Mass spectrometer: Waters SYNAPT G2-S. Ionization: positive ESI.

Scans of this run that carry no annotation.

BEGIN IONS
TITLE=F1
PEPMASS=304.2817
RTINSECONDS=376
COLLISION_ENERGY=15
304.2815 100
224.8970 3
213.2275 9
212.2534 3
212.2241 55
205.0988 4
186.9592 3
171.8229 2
162.0847 2
145.0942 2
136.1030 2
134.0642 2
133.0660 2
124.0687 4
111.0754 2
92.0514 3
91.0489 33
58.0626 3
END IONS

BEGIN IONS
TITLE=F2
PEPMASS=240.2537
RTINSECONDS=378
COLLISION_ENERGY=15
240.2506 46
238.0372 41
228.2896 90
198.9218 55
194.1671 44
189.9634 86
180.1263 55
165.9367 58
154.9712 58
140.1147 75
135.1378 35
129.8954 48
118.0557 100
106.1129 38
101.0025 41
99.0572 70
87.0863 51
63.0316 39
END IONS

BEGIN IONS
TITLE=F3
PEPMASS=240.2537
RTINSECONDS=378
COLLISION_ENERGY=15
240.2553 100
226.0889 18
214.1458 8
198.0784 12
198.0296 8
182.0255 8
180.1638 10
180.0878 13
170.0598 10
166.0761 11
162.0618 13
142.0617 8
136.0680 18
121.0588 20
115.0280 12
114.0269 16
110.0915 10
94.0571 7
END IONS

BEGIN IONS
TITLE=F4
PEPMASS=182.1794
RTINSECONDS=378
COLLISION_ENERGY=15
182.1794 100
175.0855 15
168.8684 19
168.0332 47
168.0167 26
165.0959 15
154.0794 25
154.0719 17
150.0215 16
142.8678 30
136.0894 36
103.1264 20
101.8764 14
100.1299 13
100.1061 23
99.9727 19
98.0546 32
83.0813 19
END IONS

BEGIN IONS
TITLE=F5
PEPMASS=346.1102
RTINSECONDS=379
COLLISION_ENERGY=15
330.0979 32
329.2131 49
258.0658 32
256.2492 25
255.2322 25
254.2690 40
254.2304 66
240.2543 33
211.1936 38
204.9718 66
191.0320 28
163.0675 37
163.0623 38
156.1269 38
135.0717 100
123.0729 40
121.0546 27
91.0512 74
END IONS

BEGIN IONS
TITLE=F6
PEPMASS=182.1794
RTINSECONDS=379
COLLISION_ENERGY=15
182.1819 45
168.0376 84
166.0395 42
154.0826 45
130.1147 35
127.0808 42
125.0995 24
124.0712 24
117.0597 39
115.0504 64
109.0575 30
106.0578 27
103.0014 20
98.9684 47
96.0646 55
95.0454 30
82.0489 100
END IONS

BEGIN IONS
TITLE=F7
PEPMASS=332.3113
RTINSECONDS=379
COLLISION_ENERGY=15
332.3103 100
241.2569 8
240.2541 52
92.0520 1
91.0490 18
END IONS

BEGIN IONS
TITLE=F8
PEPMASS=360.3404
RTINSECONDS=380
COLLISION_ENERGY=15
360.3402 100
356.2766 2
301.0971 1
270.7298 1
269.2866 11
268.2834 49
263.2555 1
259.0520 1
238.0801 1
223.0980 2
181.0762 2
162.0806 3
153.0806 1
150.0808 1
143.1672 1
135.0719 3
121.0931 1
91.0492 17
END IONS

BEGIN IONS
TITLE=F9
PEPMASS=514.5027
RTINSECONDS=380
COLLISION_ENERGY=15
514.5042 100
504.2962 3
424.4488 4
423.4485 13
423.4083 3
422.4505 38
422.4415 23
355.2709 3
354.2438 4
347.1363 4
273.2651 3
268.2884 3
256.1007 4
241.2534 4
240.2569 25
214.8794 2
160.0750 4
145.9544 4
END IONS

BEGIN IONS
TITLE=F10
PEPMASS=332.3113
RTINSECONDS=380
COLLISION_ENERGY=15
332.3111 100
241.2579 10
240.2540 49
91.0491 19
58.0613 1
END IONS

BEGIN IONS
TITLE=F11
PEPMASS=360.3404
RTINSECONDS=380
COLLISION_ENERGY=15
360.3409 100
338.0848 1
306.0421 1
269.2870 8
268.2840 51
243.0863 1
243.0591 1
231.0520 1
221.1274 1
201.0793 1
180.0910 2
154.0756 1
150.0894 1
150.0816 1
135.0732 3
133.0567 3
92.0519 2
91.0493 19
END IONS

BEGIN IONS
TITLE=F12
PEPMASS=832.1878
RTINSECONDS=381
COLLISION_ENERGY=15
832.1894 31
604.8324 9
429.0638 20
415.0106 12
357.0434 18
356.0502 43
356.0431 12
355.0487 100
341.9932 9
340.9995 23
282.0343 26
281.0339 75
266.9830 25
221.0711 56
207.0198 17
147.0582 9
73.9448 14
73.0429 28
END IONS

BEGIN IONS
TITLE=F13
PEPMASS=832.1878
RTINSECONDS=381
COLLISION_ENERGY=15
832.1851 36
429.0574 7
416.0160 13
415.0140 8
400.9580 10
357.0378 12
356.0536 9
356.0449 13
355.0464 100
342.9955 7
340.9980 10
331.7621 8
282.0345 17
281.0346 44
266.9803 16
221.0704 44
147.0568 14
73.0438 14
END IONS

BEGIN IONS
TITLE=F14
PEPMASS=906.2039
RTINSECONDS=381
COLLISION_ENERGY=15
906.2004 26
584.8739 11
430.0579 12
429.0636 93
356.0552 14
356.0473 32
356.0395 15
355.0541 35
355.0440 71
342.9884 21
341.9958 24
340.9972 100
281.0361 40
267.9826 21
266.9817 17
221.0714 56
207.0205 51
147.0579 15
END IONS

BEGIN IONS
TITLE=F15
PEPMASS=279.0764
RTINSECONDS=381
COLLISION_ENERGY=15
279.0756 97
266.0056 11
263.1985 13
257.8479 16
236.2520 19
212.1044 16
202.0351 26
201.0349 100
201.0305 34
193.0990 12
189.0791 11
179.0933 14
173.0420 38
168.0233 13
144.0785 23
129.0621 19
114.1250 13
72.0396 12
END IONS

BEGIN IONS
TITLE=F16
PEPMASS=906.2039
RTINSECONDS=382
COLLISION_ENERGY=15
906.2084 15
906.1944 34
431.0601 23
430.0604 29
429.0621 71
415.0098 15
400.9616 17
356.0549 22
356.0473 32
355.0483 72
341.9935 34
340.9984 100
282.0302 26
281.0335 86
222.0760 15
221.0705 73
207.0207 12
147.0569 14
END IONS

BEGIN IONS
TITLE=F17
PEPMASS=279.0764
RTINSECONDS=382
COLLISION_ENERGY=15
279.0746 40
264.1102 8
252.1064 7
248.9722 7
234.2053 9
219.1087 6
206.0584 9
202.0932 6
202.0340 6
201.0346 100
183.0295 8
173.1980 6
173.0411 9
169.8105 8
166.0677 8
158.0870 7
129.0595 7
82.0389 9
END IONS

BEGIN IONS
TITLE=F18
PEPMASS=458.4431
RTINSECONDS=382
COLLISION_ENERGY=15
458.4448 100
426.1390 5
383.3217 4
382.7396 5
367.3868 9
366.3884 51
359.3167 3
345.1230 4
307.1214 4
304.9707 4
293.2407 9
282.1962 4
266.8168 4
212.2234 15
177.1036 5
137.1250 4
100.9256 3
91.0496 6
END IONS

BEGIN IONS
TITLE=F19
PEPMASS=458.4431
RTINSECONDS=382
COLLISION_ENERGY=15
458.4437 100
384.0805 2
367.3881 14
366.3871 53
355.2245 2
300.1485 3
293.8348 3
284.2088 4
254.2674 4
217.0701 2
213.2262 9
212.2250 17
210.0847 2
198.2090 4
164.9598 3
137.0503 2
91.0491 4
58.0620 2
END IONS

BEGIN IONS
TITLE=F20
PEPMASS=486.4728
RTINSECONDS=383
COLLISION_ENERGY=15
486.4733 100
453.2320 7
436.8387 8
395.4174 21
394.4164 57
336.1316 10
305.3059 7
282.7705 6
258.9646 8
240.2537 22
227.2463 9
222.0570 6
215.0078 5
212.2215 10
187.0997 6
158.0076 8
126.8874 6
122.0413 5
END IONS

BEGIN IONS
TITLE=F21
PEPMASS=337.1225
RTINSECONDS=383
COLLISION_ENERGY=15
322.2917 6
307.1137 6
286.7323 4
247.1684 3
235.0340 4
206.1036 5
189.0807 5
186.0148 4
183.0739 4
182.2153 5
182.0703 19
155.0791 9
154.0778 100
128.0580 4
121.0590 3
109.0588 7
98.0534 4
83.0815 11
END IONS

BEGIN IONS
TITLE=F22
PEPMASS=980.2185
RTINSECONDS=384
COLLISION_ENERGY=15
980.2321 18
980.2145 35
503.0760 26
431.0564 13
429.0594 70
356.0490 17
355.0484 76
341.9969 25
340.9957 68
324.8309 15
283.0337 24
282.0331 27
281.0341 100
266.9828 15
223.0705 12
222.0746 14
221.0705 56
207.0194 23
END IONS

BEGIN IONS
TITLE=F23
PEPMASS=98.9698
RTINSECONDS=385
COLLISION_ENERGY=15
62.4515 100
END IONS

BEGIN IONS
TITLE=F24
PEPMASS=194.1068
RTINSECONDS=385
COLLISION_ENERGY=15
154.0377 12
153.0796 20
151.1117 11
149.9211 16
146.0733 17
136.0784 12
135.0824 12
135.0387 60
135.0338 46
117.0518 12
110.0531 21
107.0410 100
100.0951 60
96.0480 15
92.0444 22
91.0491 15
80.9761 33
74.9253 14
END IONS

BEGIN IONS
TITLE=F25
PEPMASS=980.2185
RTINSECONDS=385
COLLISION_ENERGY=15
980.2087 25
503.0762 21
429.0613 31
415.0099 11
356.0487 21
355.0475 63
355.0408 22
341.9983 31
340.9944 53
326.9448 11
311.2733 11
283.0306 14
282.0343 25
281.0344 100
266.9823 15
222.0712 15
221.0708 56
207.0185 20
END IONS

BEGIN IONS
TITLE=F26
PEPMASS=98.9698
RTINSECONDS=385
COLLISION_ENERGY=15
81.7970 100
END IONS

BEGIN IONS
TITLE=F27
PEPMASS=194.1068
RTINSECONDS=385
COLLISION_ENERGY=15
194.1066 44
185.7806 19
176.0976 12
151.1140 29
137.0978 46
135.0358 14
120.0749 19
107.0441 100
106.9542 13
105.0686 60
103.0466 11
END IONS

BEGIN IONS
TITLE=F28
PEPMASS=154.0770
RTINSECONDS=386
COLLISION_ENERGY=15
130.0237 37
128.1391 41
120.9242 40
110.0779 49
109.9403 33
109.0690 84
105.0479 33
97.0723 52
94.0183 100
91.0353 94
86.9830 84
77.0322 45
75.0117 35
73.0817 35
67.8855 88
67.0615 86
54.0339 35
53.0308 57
END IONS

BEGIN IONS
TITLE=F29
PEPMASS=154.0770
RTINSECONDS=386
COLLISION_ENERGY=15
140.1119 100
127.0442 48
120.0119 44
112.0782 33
109.0781 79
105.0619 35
98.0660 42
98.0561 63
END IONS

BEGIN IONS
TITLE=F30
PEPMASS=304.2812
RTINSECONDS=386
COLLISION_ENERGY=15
304.2824 100
301.7922 2
290.1389 3
289.2163 2
258.3246 2
213.2272 11
212.2244 54
186.9710 2
164.0601 2
154.1481 2
143.8334 2
131.0076 2
128.0748 2
106.9071 2
91.0489 35
86.9483 2
86.0213 3
58.0606 4
END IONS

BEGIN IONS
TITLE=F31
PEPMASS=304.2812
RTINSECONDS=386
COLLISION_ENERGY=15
304.2812 100
288.1221 2
270.0789 2
266.9868 4
251.1218 2
243.9116 2
213.2288 11
213.2240 4
212.2250 71
199.1438 2
189.0808 2
135.0748 2
129.0622 2
121.0936 3
110.0913 2
105.0645 3
100.0689 2
91.0488 36
END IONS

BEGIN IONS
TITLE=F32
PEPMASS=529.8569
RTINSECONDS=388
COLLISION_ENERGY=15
519.5416 32
495.1868 39
492.2799 31
452.3085 37
414.0114 100
385.7355 41
384.1209 33
374.3854 59
333.3312 46
319.1525 32
250.0030 48
217.0666 32
177.0925 45
171.9835 46
147.9222 45
119.0808 45
118.8643 45
70.0336 35
END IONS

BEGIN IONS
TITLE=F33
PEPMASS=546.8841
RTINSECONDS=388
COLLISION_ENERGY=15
514.4475 39
484.1457 82
465.2912 52
419.4524 61
405.2318 40
387.2211 41
367.1052 34
356.2958 56
346.1978 41
338.9487 50
336.9730 50
334.1282 66
333.1198 50
318.1460 43
314.8877 44
274.8272 100
257.0243 48
235.1010 38
END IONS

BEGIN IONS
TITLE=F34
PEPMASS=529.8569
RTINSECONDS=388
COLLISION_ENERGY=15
498.6776 64
489.2210 57
392.2108 55
365.1063 59
360.1038 62
349.2977 45
345.3404 59
340.1021 62
305.7174 50
264.1460 59
263.0804 100
229.1111 52
226.2387 45
216.9664 70
187.0339 62
143.1714 62
135.1116 98
106.0599 95
END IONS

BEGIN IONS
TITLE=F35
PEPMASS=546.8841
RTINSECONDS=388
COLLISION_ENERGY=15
530.1027 52
523.8240 38
492.8075 38
417.3676 63
327.1923 48
315.0637 48
309.2050 38
296.2799 60
284.7663 38
270.0908 100
249.0723 44
227.1256 98
216.9159 100
207.1270 43
134.0809 43
126.1380 44
122.0555 38
94.0689 81
END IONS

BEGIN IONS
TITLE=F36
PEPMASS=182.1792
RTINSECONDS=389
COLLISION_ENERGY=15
182.1788 100
165.0905 34
154.0694 36
133.0955 22
127.1674 25
127.1304 22
126.0847 41
126.0467 50
114.1068 20
107.0831 20
106.0612 70
106.0568 30
98.9730 30
96.0617 69
94.0709 86
84.0760 21
83.0817 72
82.0684 22
END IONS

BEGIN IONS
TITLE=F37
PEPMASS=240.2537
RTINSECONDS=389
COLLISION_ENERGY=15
240.2517 100
225.0270 14
223.0992 11
200.1315 17
200.0822 10
180.0923 30
163.0658 24
159.0792 10
147.0840 9
135.0747 27
134.0883 10
118.0673 15
114.0853 10
110.0527 11
107.0434 11
105.0651 9
99.0503 12
98.9698 27
END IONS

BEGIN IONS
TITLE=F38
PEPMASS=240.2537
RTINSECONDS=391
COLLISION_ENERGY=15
240.2533 96
224.0628 69
221.1571 58
185.0997 61
183.1075 40
176.9789 55
171.0328 44
152.0998 69
149.0854 47
147.0542 34
135.0737 100
125.0900 34
123.0727 69
118.0552 47
109.0700 79
102.0463 51
93.0642 35
92.0486 37
END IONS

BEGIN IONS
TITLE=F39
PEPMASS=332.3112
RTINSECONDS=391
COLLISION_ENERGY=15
332.3109 100
241.2571 9
240.2543 51
92.0519 2
91.0488 22
END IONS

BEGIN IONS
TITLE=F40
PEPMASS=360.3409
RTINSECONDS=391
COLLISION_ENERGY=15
360.3405 100
356.6533 1
330.1613 1
321.7229 1
286.2927 2
270.2815 2
269.2939 2
269.2849 5
268.2829 40
232.9554 1
213.0475 1
196.1359 1
172.0980 1
163.0650 1
160.0640 1
135.0703 3
93.0642 1
91.0487 11
END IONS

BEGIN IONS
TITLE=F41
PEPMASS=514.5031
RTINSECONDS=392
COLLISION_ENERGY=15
514.5016 100
497.2989 3
459.9544 3
423.4529 13
422.4471 40
399.3438 4
388.2852 4
348.1313 2
334.0355 3
332.1256 3
268.2806 4
256.1437 6
241.2586 4
240.2532 20
226.2358 3
171.1054 3
151.0461 3
149.1261 2
END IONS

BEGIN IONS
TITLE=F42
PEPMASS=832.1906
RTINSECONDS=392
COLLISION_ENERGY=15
832.1861 37
429.0620 14
415.0146 12
400.9608 11
357.0434 15
356.0498 34
355.0474 100
341.0000 18
326.9444 10
283.0302 8
282.0363 10
281.0334 56
266.9826 31
221.0715 25
208.0276 9
207.0199 26
149.0381 11
147.0569 9
END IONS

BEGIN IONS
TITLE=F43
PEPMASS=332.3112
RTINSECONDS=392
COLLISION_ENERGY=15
332.3112 100
242.2622 2
241.2567 9
240.2540 48
92.0518 3
91.0492 21
END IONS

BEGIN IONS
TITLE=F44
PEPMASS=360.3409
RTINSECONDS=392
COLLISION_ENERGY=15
360.3398 100
344.1575 1
335.3047 1
326.0853 2
269.2872 12
268.2835 48
243.9847 2
223.1242 1
191.0410 2
178.1465 1
176.1369 1
163.0646 2
139.1254 1
136.0418 2
123.0727 1
93.0640 3
91.9941 1
91.0490 16
END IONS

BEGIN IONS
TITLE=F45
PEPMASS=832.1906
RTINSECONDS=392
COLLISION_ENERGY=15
832.1913 25
400.9583 13
357.0471 21
356.0550 13
356.0453 14
355.0486 100
352.8517 7
341.9950 10
340.9939 18
282.0348 14
281.0348 73
267.9819 8
266.9846 7
221.0709 33
209.0188 6
207.0191 6
147.0551 10
73.0421 7
END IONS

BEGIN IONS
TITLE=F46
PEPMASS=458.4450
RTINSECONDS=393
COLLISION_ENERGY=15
458.4453 100
455.4294 5
397.3206 3
377.0542 4
367.3903 8
367.1386 3
367.0644 5
366.3907 17
366.3823 21
360.3986 5
311.3404 4
299.2284 5
279.1183 8
260.8274 4
241.0488 3
212.2246 23
151.9554 3
61.9102 3
END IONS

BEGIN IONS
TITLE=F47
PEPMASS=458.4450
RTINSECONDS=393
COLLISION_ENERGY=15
458.4452 100
417.1850 3
407.9342 3
370.2332 5
367.3913 10
366.3840 34
359.3289 3
345.1048 5
331.0165 4
276.1190 3
212.2236 19
176.0962 3
162.0396 5
160.0648 4
154.9086 3
145.0901 4
92.0528 3
91.0486 9
END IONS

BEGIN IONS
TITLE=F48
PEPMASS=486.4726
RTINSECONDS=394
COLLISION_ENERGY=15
486.4765 100
463.9073 9
436.3055 11
408.2105 8
400.9673 9
395.4209 19
394.4161 57
393.1495 10
351.1352 12
339.3672 13
329.1460 10
269.1265 8
250.7883 8
240.2563 9
208.9868 8
201.7868 9
184.1964 12
91.9072 7
END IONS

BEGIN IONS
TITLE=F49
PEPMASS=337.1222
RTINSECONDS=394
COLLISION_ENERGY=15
307.1074 4
260.0431 5
251.1221 6
242.0323 5
206.0603 5
193.1584 5
187.0289 5
186.0727 3
182.0711 17
155.0826 17
155.0778 4
154.0772 100
137.0506 5
110.0556 6
109.0590 8
84.0085 4
83.0815 10
63.9177 4
END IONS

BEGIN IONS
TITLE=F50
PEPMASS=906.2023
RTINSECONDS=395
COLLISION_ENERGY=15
906.1954 36
788.3847 16
431.0578 9
430.0621 42
429.0630 77
400.9579 22
357.0467 17
356.0473 35
355.0477 84
342.0048 10
341.9950 12
340.9961 100
281.0330 32
266.9857 19
221.0704 50
207.0238 12
147.0570 34
73.0433 11
END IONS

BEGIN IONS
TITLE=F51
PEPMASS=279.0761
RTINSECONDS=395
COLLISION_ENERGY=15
279.0760 51
271.8201 26
250.9487 9
236.0540 9
233.1630 7
223.0123 7
202.0386 11
201.0346 100
177.1417 7
164.0098 8
159.9739 9
158.9688 7
154.0651 8
147.0647 9
142.0695 9
134.0906 6
119.0783 7
100.0350 7
END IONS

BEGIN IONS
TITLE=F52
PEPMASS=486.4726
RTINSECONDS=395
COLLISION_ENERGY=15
486.4715 100
474.6714 6
436.2911 5
435.2189 6
405.1303 4
395.4250 18
395.4117 5
394.4174 36
384.4746 4
269.1100 7
247.0310 4
243.0863 6
241.2641 7
240.2514 15
212.2225 11
197.1189 7
167.0776 6
91.0477 6
END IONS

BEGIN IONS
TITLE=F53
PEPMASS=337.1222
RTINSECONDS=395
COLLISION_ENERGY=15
320.2172 3
251.1253 5
244.0789 3
241.0359 4
214.0408 2
210.0626 3
182.0696 17
173.0212 5
155.0800 10
155.0747 7
154.0778 100
137.0510 5
114.0855 3
109.0599 5
98.0560 3
93.0662 3
83.0799 4
82.0608 3
END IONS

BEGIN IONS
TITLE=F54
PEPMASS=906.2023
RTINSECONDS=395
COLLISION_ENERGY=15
906.2064 33
431.0654 21
430.0604 39
429.0690 32
429.0564 31
356.0515 30
355.0484 100
342.9941 21
341.9952 34
340.9971 76
282.0329 14
281.0350 69
266.9804 26
221.0719 72
207.0199 40
147.0593 13
147.0547 15
73.0424 25
END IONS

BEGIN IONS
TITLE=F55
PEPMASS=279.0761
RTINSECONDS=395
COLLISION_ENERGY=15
279.0764 100
264.1247 11
264.0700 8
222.2101 15
214.0425 10
203.0429 10
202.0392 13
201.0382 67
201.0329 82
197.0789 11
179.1083 12
174.0906 8
172.0324 8
169.0192 8
128.0569 17
127.0453 14
122.9950 9
114.0830 13
END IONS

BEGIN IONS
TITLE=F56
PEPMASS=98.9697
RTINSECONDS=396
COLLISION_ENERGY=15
93.0824 100
92.9806 45
62.8848 77
60.0112 40
END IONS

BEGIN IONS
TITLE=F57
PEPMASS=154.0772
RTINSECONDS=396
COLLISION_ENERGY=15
127.0466 44
113.0822 29
98.0663 79
96.0606 44
82.0608 100
75.9296 37
END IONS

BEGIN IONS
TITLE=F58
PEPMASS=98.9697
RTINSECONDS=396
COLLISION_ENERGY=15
98.2646 100
END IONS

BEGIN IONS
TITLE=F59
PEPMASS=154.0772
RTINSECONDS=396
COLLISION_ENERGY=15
118.6518 97
54.7361 100
END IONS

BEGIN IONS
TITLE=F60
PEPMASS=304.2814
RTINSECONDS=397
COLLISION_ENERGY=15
304.2818 100
279.1161 2
277.8673 3
262.1808 2
258.0644 2
239.7923 3
229.9992 5
215.1142 2
213.2270 6
213.2182 4
212.2258 64
189.0807 5
188.1966 3
146.0532 3
91.0493 28
88.9096 3
81.0876 2
65.0336 3
END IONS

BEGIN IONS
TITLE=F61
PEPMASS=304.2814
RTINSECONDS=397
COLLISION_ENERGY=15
304.2815 100
288.0537 3
260.1157 3
213.2285 16
213.2202 2
212.2248 77
204.9717 4
183.0711 3
180.0553 2
174.9944 2
138.0857 2
135.0837 3
131.0779 2
117.0054 2
109.0233 3
92.0525 3
91.0491 26
79.0497 2
END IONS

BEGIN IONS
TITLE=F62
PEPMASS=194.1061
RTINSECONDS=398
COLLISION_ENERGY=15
191.8024 21
188.1971 34
180.1080 28
170.1877 37
154.0868 21
152.0866 16
138.9419 38
135.0352 62
127.9202 16
124.9008 13
111.1026 19
107.0438 100
99.0484 40
96.0651 38
95.0814 31
84.0405 14
80.8695 28
63.0221 21
END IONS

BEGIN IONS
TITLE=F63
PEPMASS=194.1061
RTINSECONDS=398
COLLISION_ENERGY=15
168.0691 11
151.1021 17
149.1022 9
149.0567 10
144.8154 21
136.0787 20
136.0375 13
135.0854 9
135.0353 71
107.0429 100
95.0749 50
91.0478 9
77.0342 15
END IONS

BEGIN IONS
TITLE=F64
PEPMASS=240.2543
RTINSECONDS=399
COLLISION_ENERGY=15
240.2543 100
224.0971 13
209.1052 11
200.0474 16
194.0643 7
181.0627 8
177.1219 8
177.0909 9
164.9487 10
152.0736 9
150.0822 8
138.0820 8
128.0562 18
119.0808 20
116.9275 10
110.0734 7
78.9818 11
77.0360 9
END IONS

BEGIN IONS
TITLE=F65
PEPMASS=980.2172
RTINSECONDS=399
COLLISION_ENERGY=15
980.2147 42
504.0792 22
430.0646 22
429.0700 18
429.0594 39
415.0118 24
356.0484 16
355.0470 71
341.9966 25
340.9994 100
282.0342 47
281.0349 96
281.0278 19
222.0724 19
221.0710 51
207.0181 33
149.0355 14
147.0561 27
END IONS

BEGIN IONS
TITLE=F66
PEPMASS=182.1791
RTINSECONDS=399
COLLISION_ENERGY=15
168.0394 65
155.0763 33
154.0773 43
150.0269 61
130.0249 59
123.0848 70
122.0518 33
109.0577 48
106.0588 100
98.9655 41
95.0694 67
93.0493 96
87.9157 72
END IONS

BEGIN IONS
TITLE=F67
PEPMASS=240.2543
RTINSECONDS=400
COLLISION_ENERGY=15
240.2536 100
222.1572 17
222.0636 7
216.1113 17
183.1566 8
180.1635 12
178.0842 6
178.0522 7
158.0855 9
137.0983 7
137.0914 6
131.0077 10
121.0540 11
119.0540 7
109.0576 13
99.0505 6
98.9700 9
96.0630 10
END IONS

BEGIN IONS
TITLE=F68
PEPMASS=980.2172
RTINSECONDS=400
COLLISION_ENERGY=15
980.2200 59
503.0846 31
430.0614 28
429.0620 61
415.0144 27
356.0460 50
355.0474 67
342.9968 22
341.9943 19
340.9980 94
326.9443 19
295.0880 28
282.0355 32
281.0416 21
281.0322 78
266.9840 23
221.0714 100
207.0204 31
END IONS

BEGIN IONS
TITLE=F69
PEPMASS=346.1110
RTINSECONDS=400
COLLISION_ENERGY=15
295.9566 42
287.0753 42
287.0688 58
283.6953 38
270.9851 38
268.0270 42
255.2380 55
249.1414 46
244.0401 63
225.8533 70
211.1944 62
191.0562 100
180.0916 40
146.0186 55
135.0734 68
107.0448 43
106.0591 41
91.0488 84
END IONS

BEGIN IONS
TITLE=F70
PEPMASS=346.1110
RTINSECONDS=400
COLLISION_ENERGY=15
328.9442 50
310.9924 28
301.1564 37
286.0572 47
243.0645 47
223.0005 30
211.1909 31
174.0848 33
164.0963 34
163.0839 38
163.0645 100
136.0792 40
135.0734 53
123.1083 33
105.0651 27
95.0830 29
91.0489 34
77.0327 28
END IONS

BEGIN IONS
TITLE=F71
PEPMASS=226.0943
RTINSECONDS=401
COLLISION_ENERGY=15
212.0545 34
209.0094 40
207.1374 61
207.0201 33
202.8111 47
197.0827 30
192.0733 30
191.0605 46
183.0353 53
180.1317 31
177.1054 30
151.0396 30
127.0146 48
125.0377 100
119.0802 32
118.0582 30
107.0545 44
76.0025 53
END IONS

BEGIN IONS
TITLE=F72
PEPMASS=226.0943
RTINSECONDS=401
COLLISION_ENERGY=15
210.1703 61
210.0435 55
209.0378 36
186.0799 40
182.9493 49
182.9142 45
182.0491 49
180.0925 50
180.0856 100
170.0746 52
164.1123 54
145.0663 49
127.9494 37
122.9490 34
112.1074 63
110.0774 33
104.0562 39
100.0329 55
END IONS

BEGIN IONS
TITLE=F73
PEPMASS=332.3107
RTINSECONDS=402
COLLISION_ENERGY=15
332.3107 100
242.2609 2
241.2575 9
240.2538 50
91.0494 21
END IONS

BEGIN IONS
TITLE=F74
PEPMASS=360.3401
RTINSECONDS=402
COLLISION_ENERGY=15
360.3407 100
347.7975 2
281.0817 1
269.2875 9
269.0144 2
268.2825 48
226.1105 1
181.0793 1
166.0756 1
163.0637 2
153.0834 3
135.0765 3
123.0363 1
119.0791 4
92.0549 1
91.0491 15
67.0508 1
58.0621 1
END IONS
